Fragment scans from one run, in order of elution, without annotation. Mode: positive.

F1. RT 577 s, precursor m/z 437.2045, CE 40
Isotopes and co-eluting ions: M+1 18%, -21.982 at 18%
124.938 (7), 180.964 (1), 300.959 (1), 307.189 (1), 437.203 (100)

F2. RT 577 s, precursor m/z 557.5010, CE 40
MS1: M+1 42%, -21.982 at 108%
86.097 (2), 98.976 (2), 104.107 (6), 216.923 (2), 278.246 (14), 300.970 (11), 302.245 (100), 339.220 (3), 437.208 (2)

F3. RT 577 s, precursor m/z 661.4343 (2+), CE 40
104.107 (100), 146.981 (72), 184.074 (20), 203.009 (29), 211.050 (13), 226.540 (12), 262.083 (19), 300.978 (64), 459.249 (58), 518.320 (80), 519.326 (19), 711.227 (24), 745.479 (24), 804.553 (60)

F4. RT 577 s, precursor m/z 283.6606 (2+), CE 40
86.097 (9), 104.107 (21), 112.991 (15), 120.519 (8), 129.524 (34), 138.530 (16), 148.532 (34), 157.537 (48), 184.073 (27), 258.642 (10), 267.647 (100), 268.149 (20), 276.652 (26), 283.660 (8)

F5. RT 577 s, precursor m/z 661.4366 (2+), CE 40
104.107 (100), 146.981 (62), 203.008 (22), 262.080 (19), 300.945 (27), 300.985 (26), 337.272 (18), 459.245 (41), 502.326 (15), 518.323 (70), 661.446 (76), 745.473 (18), 804.549 (40), 805.547 (23)

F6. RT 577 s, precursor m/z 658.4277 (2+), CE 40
104.107 (100), 125.000 (14), 162.947 (9), 163.016 (12), 180.957 (17), 184.073 (6), 198.969 (14), 359.178 (8), 502.329 (34), 503.335 (9), 518.308 (15), 658.426 (51), 814.525 (7), 1212.755 (11)

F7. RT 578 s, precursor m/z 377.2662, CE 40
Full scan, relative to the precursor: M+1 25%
57.071 (1), 88.953 (1), 136.930 (1), 300.972 (3), 319.195 (1), 345.215 (1), 377.266 (100)

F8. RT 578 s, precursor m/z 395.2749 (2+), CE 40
86.097 (12), 104.107 (19), 112.991 (19), 129.524 (38), 131.002 (9), 138.530 (16), 148.532 (38), 157.538 (57), 184.074 (34), 267.647 (100), 268.149 (23), 276.652 (29), 312.221 (11), 395.275 (28)

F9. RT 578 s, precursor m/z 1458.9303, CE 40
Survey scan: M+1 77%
104.107 (47), 146.982 (12), 300.951 (7), 313.274 (10), 459.248 (37), 518.321 (100), 519.324 (6)

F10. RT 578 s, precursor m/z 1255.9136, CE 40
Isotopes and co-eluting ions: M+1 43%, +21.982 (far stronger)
98.984 (4), 104.107 (24), 125.000 (19), 146.982 (2), 184.074 (100), 185.077 (3), 300.979 (4), 459.248 (4), 496.340 (18), 518.322 (10), 711.682 (2), 760.588 (24), 1255.913 (12)

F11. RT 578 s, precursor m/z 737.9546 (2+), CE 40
104.107 (27), 109.102 (7), 120.966 (89), 164.008 (100), 184.074 (24), 300.954 (10), 319.195 (12), 437.203 (9), 496.339 (9), 575.503 (16), 597.486 (48), 695.462 (66), 737.956 (14), 739.509 (26)

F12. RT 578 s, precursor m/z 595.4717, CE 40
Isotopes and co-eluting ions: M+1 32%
56.966 (3), 84.960 (41), 256.263 (2), 292.195 (2), 294.210 (13), 310.205 (5), 312.221 (69), 313.224 (2), 330.231 (11), 340.216 (100), 340.354 (2), 341.220 (3), 358.226 (14), 372.242 (3)

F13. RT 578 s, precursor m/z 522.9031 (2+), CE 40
86.097 (15), 104.107 (5), 125.000 (11), 129.524 (3), 148.532 (4), 157.538 (6), 184.073 (100), 185.077 (5), 267.647 (6), 276.653 (2), 395.275 (11), 395.777 (3), 403.882 (2)

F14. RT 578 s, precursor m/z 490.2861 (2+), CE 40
81.070 (7), 85.029 (7), 95.086 (6), 97.029 (6), 98.976 (8), 110.976 (6), 158.997 (5), 170.997 (6), 319.194 (40), 320.198 (6), 337.205 (27), 350.167 (61), 350.668 (17), 490.286 (100)

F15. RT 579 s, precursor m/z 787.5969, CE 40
60.082 (5), 86.097 (23), 87.100 (5), 98.984 (2), 104.107 (3), 125.000 (20), 126.004 (2), 127.004 (3), 184.073 (100), 185.077 (25), 186.078 (17), 187.081 (2), 787.600 (3)

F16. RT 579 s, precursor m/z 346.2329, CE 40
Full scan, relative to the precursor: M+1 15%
90.977 (100), 278.245 (9)

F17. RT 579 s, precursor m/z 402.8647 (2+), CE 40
147.609 (11), 149.549 (6), 156.614 (35), 157.116 (7), 165.619 (40), 166.121 (6), 174.625 (14), 275.237 (100), 275.739 (31), 284.242 (17), 291.250 (6), 371.256 (7), 387.286 (9), 402.865 (54)

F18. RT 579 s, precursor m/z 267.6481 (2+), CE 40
86.097 (19), 104.107 (39), 112.991 (29), 120.519 (16), 129.524 (73), 131.002 (16), 138.530 (35), 148.532 (72), 157.537 (100), 164.546 (20), 184.074 (54), 258.642 (20), 267.647 (75), 276.652 (16)

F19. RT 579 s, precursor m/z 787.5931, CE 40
60.082 (4), 71.074 (2), 86.097 (25), 87.100 (6), 98.984 (2), 125.000 (20), 126.003 (2), 127.004 (3), 184.073 (100), 185.077 (24), 186.078 (18), 187.081 (3), 787.597 (4)

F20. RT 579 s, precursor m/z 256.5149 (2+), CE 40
55.055 (8), 57.071 (59), 69.071 (12), 71.086 (22), 74.061 (29), 83.086 (10), 85.102 (8), 88.076 (100), 97.102 (6), 100.076 (6), 102.092 (59), 116.107 (19), 130.123 (8)

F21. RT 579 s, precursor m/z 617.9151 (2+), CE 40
91.055 (21), 93.070 (60), 95.086 (100), 105.070 (29), 107.086 (41), 109.102 (46), 119.086 (32), 121.101 (40), 123.117 (24), 133.101 (21), 135.117 (32), 145.101 (23), 149.133 (20), 599.503 (50)

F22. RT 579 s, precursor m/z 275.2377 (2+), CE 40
56.966 (8), 147.609 (8), 156.614 (29), 157.116 (4), 165.620 (55), 166.121 (8), 172.627 (6), 174.625 (27), 275.237 (100), 284.242 (20), 284.744 (6), 291.250 (12), 295.750 (6), 312.221 (5)

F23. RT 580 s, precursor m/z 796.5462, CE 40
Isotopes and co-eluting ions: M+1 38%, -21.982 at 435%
67.055 (17), 69.071 (13), 71.074 (15), 81.070 (19), 86.097 (100), 95.086 (11), 125.000 (16), 146.982 (78), 184.074 (78), 613.480 (96), 614.486 (10), 737.473 (83), 738.475 (10), 796.538 (75)

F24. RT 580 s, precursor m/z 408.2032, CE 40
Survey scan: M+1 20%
90.977 (4), 152.947 (7), 170.958 (5), 278.245 (100), 279.249 (8), 300.961 (4)

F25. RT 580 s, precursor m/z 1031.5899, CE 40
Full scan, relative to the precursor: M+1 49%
86.030 (14), 216.997 (13), 217.025 (26), 217.044 (45), 217.065 (34), 217.088 (18), 300.955 (100), 301.003 (28), 472.500 (14), 547.924 (13), 683.365 (22), 710.716 (22), 963.598 (76)

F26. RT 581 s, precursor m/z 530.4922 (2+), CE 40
147.609 (9), 156.614 (33), 165.620 (37), 174.625 (15), 213.622 (6), 275.237 (88), 275.739 (22), 284.242 (20), 284.744 (4), 291.250 (8), 312.222 (4), 402.865 (100), 403.367 (36), 499.175 (5)

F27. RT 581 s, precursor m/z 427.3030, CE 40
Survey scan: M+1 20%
90.978 (1), 97.065 (1), 109.065 (1), 300.941 (1), 300.984 (1), 427.303 (100)

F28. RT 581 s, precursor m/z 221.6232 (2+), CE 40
58.066 (71), 67.055 (6), 81.071 (9), 90.977 (100), 95.086 (9), 96.081 (7), 109.101 (4), 138.091 (10), 148.076 (5), 160.076 (5), 162.128 (4), 217.065 (3), 217.085 (3), 218.078 (5)

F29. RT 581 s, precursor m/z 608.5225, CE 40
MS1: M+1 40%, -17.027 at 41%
64.978 (4), 117.937 (3), 161.125 (3), 275.991 (3), 278.244 (14), 300.963 (12), 353.266 (100), 437.201 (14), 488.223 (3)

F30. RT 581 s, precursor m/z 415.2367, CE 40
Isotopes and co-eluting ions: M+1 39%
56.966 (20), 71.953 (2), 112.991 (5), 131.002 (5), 287.237 (3), 295.195 (24), 300.969 (4), 313.205 (100), 314.209 (8), 327.221 (8), 331.215 (30), 345.230 (2), 369.231 (20), 415.234 (30)

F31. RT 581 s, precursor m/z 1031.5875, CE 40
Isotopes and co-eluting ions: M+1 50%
108.042 (14), 165.108 (15), 294.349 (15), 300.950 (66), 521.305 (18), 683.359 (25), 710.951 (18), 711.077 (27), 963.600 (100)

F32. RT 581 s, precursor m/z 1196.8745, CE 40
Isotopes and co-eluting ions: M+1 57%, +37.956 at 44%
121.101 (18), 131.935 (15), 176.941 (15), 300.794 (15), 300.959 (100), 301.015 (28), 337.275 (19), 452.972 (16), 581.592 (17), 712.632 (16), 712.846 (22)

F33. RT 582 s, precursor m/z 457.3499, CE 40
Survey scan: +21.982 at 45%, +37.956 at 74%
214.088 (2), 214.127 (1), 261.131 (1), 300.967 (1), 457.350 (100)

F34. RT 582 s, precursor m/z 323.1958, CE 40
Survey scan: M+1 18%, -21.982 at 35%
275.237 (1), 300.975 (1), 310.206 (1), 323.195 (100)

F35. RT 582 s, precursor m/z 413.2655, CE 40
86.097 (4), 90.977 (9), 109.065 (2), 158.965 (4), 189.016 (7), 215.896 (11), 217.104 (3), 300.973 (2), 301.141 (12), 323.186 (2), 413.265 (100)

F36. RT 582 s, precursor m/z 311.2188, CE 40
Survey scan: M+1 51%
55.055 (1), 57.071 (1), 142.939 (2), 202.062 (2), 213.800 (14), 225.044 (1), 242.237 (1), 278.246 (2), 279.249 (39), 280.252 (2), 294.211 (1), 300.961 (4), 311.220 (100)

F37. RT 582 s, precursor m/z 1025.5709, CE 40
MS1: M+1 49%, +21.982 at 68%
84.960 (15), 98.976 (28), 158.997 (21), 293.055 (22), 300.970 (52), 319.195 (100), 321.048 (16), 337.205 (56), 361.205 (21), 523.252 (28), 555.282 (20), 699.320 (21), 717.334 (91), 979.562 (30)

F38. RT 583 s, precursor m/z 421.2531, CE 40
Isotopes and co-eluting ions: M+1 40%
80.948 (10), 90.977 (100), 97.026 (3), 107.085 (2), 158.964 (2), 216.923 (8), 226.952 (5), 300.959 (6), 353.266 (57), 353.316 (3), 354.269 (7), 403.320 (3), 407.282 (2)

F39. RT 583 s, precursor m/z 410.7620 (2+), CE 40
86.097 (45), 125.000 (17), 157.538 (9), 163.016 (17), 184.073 (10), 267.647 (10), 319.194 (100), 320.198 (17), 337.205 (72), 338.208 (11), 351.221 (8), 395.275 (8), 502.329 (71), 503.332 (19)

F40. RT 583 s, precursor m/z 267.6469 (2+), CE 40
57.071 (17), 104.107 (33), 112.991 (27), 129.524 (73), 131.002 (16), 138.529 (28), 148.532 (70), 157.537 (100), 164.545 (17), 184.073 (53), 258.641 (18), 267.647 (84), 276.652 (21), 300.964 (16)

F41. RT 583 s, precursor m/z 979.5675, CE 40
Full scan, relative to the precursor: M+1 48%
108.845 (3), 131.001 (2), 181.925 (2), 293.053 (2), 300.958 (9), 319.193 (7), 332.340 (2), 337.204 (6), 361.208 (2), 523.255 (3), 699.317 (3), 717.331 (6), 789.939 (2), 979.572 (100)

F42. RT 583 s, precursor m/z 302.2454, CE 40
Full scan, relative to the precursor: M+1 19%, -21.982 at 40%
300.944 (1), 300.986 (2), 302.079 (1), 302.144 (2), 302.245 (100)

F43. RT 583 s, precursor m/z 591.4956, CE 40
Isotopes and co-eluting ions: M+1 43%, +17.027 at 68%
65.719 (3), 65.723 (2), 81.071 (1), 216.323 (3), 300.980 (1), 591.497 (100)

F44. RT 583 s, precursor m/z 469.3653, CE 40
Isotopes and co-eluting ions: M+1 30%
84.961 (1), 128.954 (1), 135.003 (1), 158.929 (1), 232.931 (1), 250.941 (1), 300.962 (2), 329.175 (1), 469.369 (100)

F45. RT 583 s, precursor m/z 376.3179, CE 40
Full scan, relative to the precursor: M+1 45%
57.071 (1), 88.953 (7), 177.229 (1), 224.156 (1), 298.204 (1), 300.957 (6), 302.186 (1), 314.198 (1), 316.214 (8), 334.225 (2), 344.209 (10), 362.219 (2), 376.320 (100)

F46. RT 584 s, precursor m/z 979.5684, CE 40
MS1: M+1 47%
79.019 (2), 98.976 (2), 108.845 (3), 149.013 (2), 300.950 (3), 300.983 (2), 319.195 (8), 321.051 (2), 337.203 (6), 523.256 (2), 699.316 (3), 717.336 (4), 783.990 (2), 979.571 (100)

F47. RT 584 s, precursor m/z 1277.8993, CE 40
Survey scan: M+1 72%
98.985 (4), 104.107 (15), 125.000 (20), 184.073 (100), 215.009 (3), 496.340 (17), 782.569 (26), 783.572 (3), 1277.906 (9)

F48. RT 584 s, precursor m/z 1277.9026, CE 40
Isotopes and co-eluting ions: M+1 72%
98.985 (3), 104.107 (15), 125.000 (19), 184.073 (100), 300.967 (2), 478.328 (2), 496.340 (18), 782.569 (28), 783.572 (4), 1277.906 (10)

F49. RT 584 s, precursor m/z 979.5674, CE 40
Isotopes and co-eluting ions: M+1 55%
98.976 (3), 108.845 (2), 131.001 (2), 158.996 (3), 214.032 (9), 214.058 (13), 300.954 (5), 319.195 (6), 321.050 (2), 337.204 (5), 437.099 (2), 699.330 (2), 717.335 (5), 979.573 (100)

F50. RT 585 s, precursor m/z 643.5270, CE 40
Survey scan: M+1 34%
99.980 (1), 135.936 (1), 203.059 (1), 219.219 (1), 286.991 (6), 287.996 (1), 300.954 (6), 306.124 (1), 643.527 (100)

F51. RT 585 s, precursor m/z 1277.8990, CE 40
98.985 (4), 104.107 (15), 125.000 (22), 184.073 (100), 496.339 (20), 782.569 (29), 783.574 (2), 1277.905 (10)

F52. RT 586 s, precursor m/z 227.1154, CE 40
90.977 (100), 158.964 (18), 214.234 (3)

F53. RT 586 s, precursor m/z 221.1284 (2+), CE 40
58.066 (20), 67.055 (1), 81.071 (2), 90.977 (60), 95.086 (2), 96.081 (3), 138.091 (4), 160.076 (1), 162.128 (1), 215.404 (1), 215.430 (2), 221.129 (100)

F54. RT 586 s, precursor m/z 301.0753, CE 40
56.966 (3), 81.070 (2), 216.060 (5), 216.098 (3), 227.052 (2), 245.078 (6), 301.078 (100)

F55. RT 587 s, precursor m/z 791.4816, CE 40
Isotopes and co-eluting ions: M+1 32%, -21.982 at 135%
81.070 (2), 86.097 (6), 124.938 (6), 125.000 (6), 176.992 (7), 184.074 (30), 185.077 (5), 198.974 (100), 216.985 (6), 300.963 (8), 437.203 (3), 461.203 (3), 710.951 (2), 791.478 (50)

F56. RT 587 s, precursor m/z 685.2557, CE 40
74.979 (4), 286.990 (64), 300.941 (14), 300.984 (15), 301.022 (4), 308.972 (6), 354.268 (6), 395.097 (6), 437.204 (100), 617.268 (65)

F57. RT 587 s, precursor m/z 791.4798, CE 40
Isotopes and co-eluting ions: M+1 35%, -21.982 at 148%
86.097 (9), 124.938 (9), 125.000 (6), 176.993 (6), 184.073 (33), 185.076 (6), 186.077 (3), 198.974 (100), 216.985 (5), 300.970 (11), 437.203 (4), 461.202 (5), 710.428 (3), 791.478 (52)

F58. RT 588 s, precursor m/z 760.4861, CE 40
60.082 (4), 86.097 (20), 125.000 (17), 184.073 (100), 185.077 (2)

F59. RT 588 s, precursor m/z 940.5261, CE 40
86.097 (13), 146.982 (24), 214.972 (100), 214.998 (34), 279.746 (9), 300.969 (39), 647.767 (12), 745.479 (15), 804.546 (42)

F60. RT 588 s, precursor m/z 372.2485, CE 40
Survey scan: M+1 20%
73.047 (3), 84.960 (5), 90.977 (100), 91.058 (2), 216.126 (7), 300.956 (2), 304.261 (54), 305.264 (4), 312.221 (6), 340.216 (9)

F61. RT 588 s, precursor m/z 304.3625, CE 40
255.319 (20), 300.962 (100)

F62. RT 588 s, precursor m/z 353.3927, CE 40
300.935 (35), 300.978 (100)

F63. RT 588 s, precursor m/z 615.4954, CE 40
67.055 (5), 79.055 (3), 81.071 (5), 91.054 (4), 93.070 (3), 95.086 (7), 107.086 (3), 119.086 (4), 300.954 (8), 357.746 (2), 615.493 (100)

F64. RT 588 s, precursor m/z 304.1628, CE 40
300.942 (94), 300.979 (100)

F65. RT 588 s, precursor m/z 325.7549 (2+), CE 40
56.965 (19), 57.071 (24), 62.061 (29), 71.086 (14), 95.086 (10), 112.991 (9), 131.001 (40), 149.012 (35), 206.640 (25), 282.279 (13), 313.205 (28), 325.755 (100), 338.236 (28), 412.273 (12)

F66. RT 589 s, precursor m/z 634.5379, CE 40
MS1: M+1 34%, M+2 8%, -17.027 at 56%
67.098 (4), 100.139 (4), 216.001 (7), 216.020 (15), 216.040 (14), 216.062 (5), 226.952 (5), 300.941 (10), 300.985 (9), 304.260 (37), 353.219 (7), 353.266 (100), 517.530 (5)

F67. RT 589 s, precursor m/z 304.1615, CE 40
215.275 (100), 300.973 (26)

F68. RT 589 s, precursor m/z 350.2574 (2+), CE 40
57.071 (14), 71.086 (9), 112.028 (19), 131.002 (19), 149.012 (13), 223.049 (10), 231.143 (16), 295.194 (10), 313.205 (24), 322.259 (10), 340.270 (8), 350.257 (100), 368.265 (7), 387.242 (7)

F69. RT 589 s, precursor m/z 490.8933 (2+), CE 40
112.028 (17), 131.002 (16), 149.012 (10), 223.049 (10), 231.143 (9), 295.194 (8), 313.205 (23), 319.194 (14), 337.205 (8), 350.170 (17), 350.257 (100), 350.671 (7), 350.759 (34), 387.242 (6)

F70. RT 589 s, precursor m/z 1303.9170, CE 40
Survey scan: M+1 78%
98.985 (5), 104.107 (15), 125.000 (22), 184.073 (100), 213.866 (3), 522.355 (18), 782.569 (28), 783.569 (2), 1303.917 (9)

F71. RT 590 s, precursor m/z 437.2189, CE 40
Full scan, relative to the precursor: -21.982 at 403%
97.026 (21), 124.937 (7), 166.963 (10), 180.978 (8), 198.989 (100), 214.241 (5), 214.274 (21), 300.946 (5), 363.181 (96), 364.181 (6), 381.193 (34), 391.214 (19), 395.204 (7), 428.797 (5)

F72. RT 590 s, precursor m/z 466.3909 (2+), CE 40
71.086 (5), 95.086 (4), 131.002 (21), 149.012 (14), 169.622 (5), 206.641 (6), 282.279 (4), 295.195 (4), 313.205 (13), 320.226 (5), 325.755 (100), 326.257 (32), 338.237 (16), 466.392 (9)

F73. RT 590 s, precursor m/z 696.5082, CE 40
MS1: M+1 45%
56.965 (12), 112.991 (4), 131.001 (3), 295.194 (31), 313.205 (100), 314.208 (5), 327.221 (7), 331.215 (29), 336.220 (4), 338.236 (6), 366.232 (7), 369.231 (14), 415.236 (81), 416.241 (5)

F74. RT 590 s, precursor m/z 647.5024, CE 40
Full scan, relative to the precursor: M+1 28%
84.960 (18), 214.230 (5), 214.255 (3), 318.211 (9), 320.226 (20), 334.205 (2), 336.221 (15), 338.236 (80), 339.240 (5), 352.252 (2), 356.246 (3), 366.231 (100), 367.235 (6)

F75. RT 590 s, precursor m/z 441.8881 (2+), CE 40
160.617 (22), 161.118 (3), 169.622 (46), 170.124 (7), 176.630 (5), 178.627 (13), 179.129 (2), 301.252 (100), 301.754 (36), 302.255 (4), 338.236 (2), 441.888 (8)

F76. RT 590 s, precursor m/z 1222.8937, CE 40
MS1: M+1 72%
89.963 (20), 95.086 (29), 107.138 (22), 300.938 (100), 300.998 (71), 337.273 (66), 599.508 (40), 617.513 (65), 712.935 (25), 806.570 (30)

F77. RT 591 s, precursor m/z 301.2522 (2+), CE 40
56.966 (4), 57.071 (2), 129.572 (2), 160.617 (24), 161.118 (4), 169.622 (65), 170.124 (9), 176.630 (8), 178.627 (21), 179.129 (3), 181.130 (2), 185.635 (2), 301.252 (100), 338.236 (2)

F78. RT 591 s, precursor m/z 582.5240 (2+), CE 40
160.617 (22), 161.118 (3), 169.622 (43), 170.124 (5), 176.630 (3), 178.627 (12), 301.252 (100), 301.754 (25), 338.237 (2), 441.888 (45), 442.390 (18)

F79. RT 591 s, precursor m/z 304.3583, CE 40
300.939 (46), 300.980 (100)

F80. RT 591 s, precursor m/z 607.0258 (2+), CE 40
104.107 (12), 131.002 (25), 149.012 (16), 169.622 (7), 206.641 (11), 215.738 (7), 301.252 (6), 313.205 (18), 325.755 (100), 326.257 (25), 338.237 (18), 412.274 (6), 466.391 (46), 466.893 (22)

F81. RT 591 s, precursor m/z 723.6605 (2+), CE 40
146.982 (6), 160.617 (25), 161.119 (5), 169.622 (46), 170.124 (10), 178.627 (17), 300.959 (4), 301.253 (100), 301.754 (43), 302.257 (5), 441.889 (59), 442.390 (40), 442.892 (8), 599.502 (5)

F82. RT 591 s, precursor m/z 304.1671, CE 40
215.999 (100), 216.036 (80)

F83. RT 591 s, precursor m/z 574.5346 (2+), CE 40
293.264 (56), 293.765 (17), 302.269 (61), 302.770 (20), 309.277 (8), 311.274 (8), 322.259 (18), 340.270 (11), 433.900 (100), 434.401 (45), 434.901 (6), 442.905 (15), 443.406 (7), 574.538 (33)

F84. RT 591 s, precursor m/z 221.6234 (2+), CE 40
55.055 (9), 58.066 (63), 67.055 (50), 69.070 (12), 81.070 (83), 83.086 (10), 90.977 (34), 95.086 (100), 96.081 (6), 96.089 (6), 109.101 (59), 123.117 (28), 137.132 (10), 300.980 (6)

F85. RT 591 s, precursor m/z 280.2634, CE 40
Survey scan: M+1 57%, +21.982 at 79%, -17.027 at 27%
55.055 (24), 67.055 (19), 69.071 (29), 81.070 (33), 83.086 (22), 95.086 (36), 97.102 (13), 104.107 (11), 109.101 (20), 123.117 (10), 184.074 (12), 245.226 (26), 263.237 (36), 280.263 (100)

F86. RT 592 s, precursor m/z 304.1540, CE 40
300.969 (100)

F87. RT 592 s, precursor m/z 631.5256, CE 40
304.249 (7), 319.193 (9), 320.243 (22), 322.259 (54), 337.206 (7), 340.270 (56), 350.164 (16), 350.255 (100), 350.669 (7), 368.265 (66), 382.280 (11), 490.287 (30), 490.789 (23), 491.288 (7)

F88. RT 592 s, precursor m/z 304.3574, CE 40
300.972 (100)

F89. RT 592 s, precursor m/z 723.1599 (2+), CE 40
146.982 (5), 160.617 (23), 169.622 (48), 170.124 (6), 176.630 (4), 178.628 (14), 300.970 (6), 301.253 (100), 301.754 (30), 321.765 (3), 441.889 (64), 442.390 (30), 599.498 (5), 711.375 (2)

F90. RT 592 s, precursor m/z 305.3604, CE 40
215.952 (19), 215.980 (100), 216.016 (57), 219.096 (21), 238.081 (16), 269.794 (18), 300.954 (40), 300.986 (21)

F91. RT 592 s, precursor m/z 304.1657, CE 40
216.014 (100)

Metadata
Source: Triticum aestivum
Mass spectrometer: Thermo Q Exactive HF-X Orbitrap
Strain: Zhengmai 7698
Method: positive polarity, C18
Extract: 80% methanol
Material: grain
Run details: cultivar: ZM7698; sample source: wheat grains
Study: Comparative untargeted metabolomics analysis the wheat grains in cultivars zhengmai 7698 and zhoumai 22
